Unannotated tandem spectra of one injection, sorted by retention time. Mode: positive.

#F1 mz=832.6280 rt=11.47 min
strong (>30%): 764.635 765.642 340.284
medium (5-30%): 786.623 634.502 662.521 226.949 636.503 830.656 341.288

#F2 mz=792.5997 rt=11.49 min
strong (>30%): 792.594
medium (5-30%): 789.595 498.895 725.520 490.251 789.637 208.164 533.340 613.095 733.609

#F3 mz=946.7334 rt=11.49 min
strong (>30%): 946.726 944.714 942.615 943.628
medium (5-30%): 687.391 943.689 659.354 438.514 580.383 226.950

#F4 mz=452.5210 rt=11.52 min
strong (>30%): 452.515
medium (5-30%): 371.201 352.803 242.279 231.900 437.356 390.418 450.258 414.277 300.305

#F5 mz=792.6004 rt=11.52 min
strong (>30%): 792.595
medium (5-30%): 789.606 489.267 660.421 158.964 720.679 246.114 523.600 733.543 634.407

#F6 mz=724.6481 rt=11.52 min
strong (>30%): 685.434 686.434
medium (5-30%): 582.513 721.486 724.644 687.436 443.324 583.511 706.632 135.118

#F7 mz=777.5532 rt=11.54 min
strong (>30%): 777.547
medium (5-30%): 521.310 522.592 439.356 523.618 497.311 774.873 494.574 775.891
weak (<5%): 775.569

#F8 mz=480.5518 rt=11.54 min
strong (>30%): 480.547
medium (5-30%): 436.870 370.327 256.296 348.807 146.078 226.950 282.016 434.775 256.261

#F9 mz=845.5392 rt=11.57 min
strong (>30%): 777.548 778.549
medium (5-30%): 497.314 779.556 843.628 522.302 811.672 591.259 780.557 779.644

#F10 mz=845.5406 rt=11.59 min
strong (>30%): 777.547 778.549
medium (5-30%): 521.302 779.556 603.291 843.662 505.379 841.641 391.283 302.185

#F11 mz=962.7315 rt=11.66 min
strong (>30%): 962.724 888.652 889.651
medium (5-30%): 458.389 890.654 199.055 944.717 960.704 876.650 231.085

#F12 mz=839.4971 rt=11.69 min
strong (>30%): 839.493 226.952
medium (5-30%): 583.249 291.191 702.869 294.939 634.883 430.907 567.905 362.926

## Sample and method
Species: Cyanobacteria
MS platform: maXis
Preparation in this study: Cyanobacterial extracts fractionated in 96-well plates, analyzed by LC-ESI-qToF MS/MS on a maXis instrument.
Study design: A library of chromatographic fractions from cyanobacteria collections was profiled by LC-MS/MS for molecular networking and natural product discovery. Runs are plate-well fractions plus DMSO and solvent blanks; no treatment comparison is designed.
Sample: method: LC-ESI-qToF MS/MS, maXis
Project: Cyanobacteria
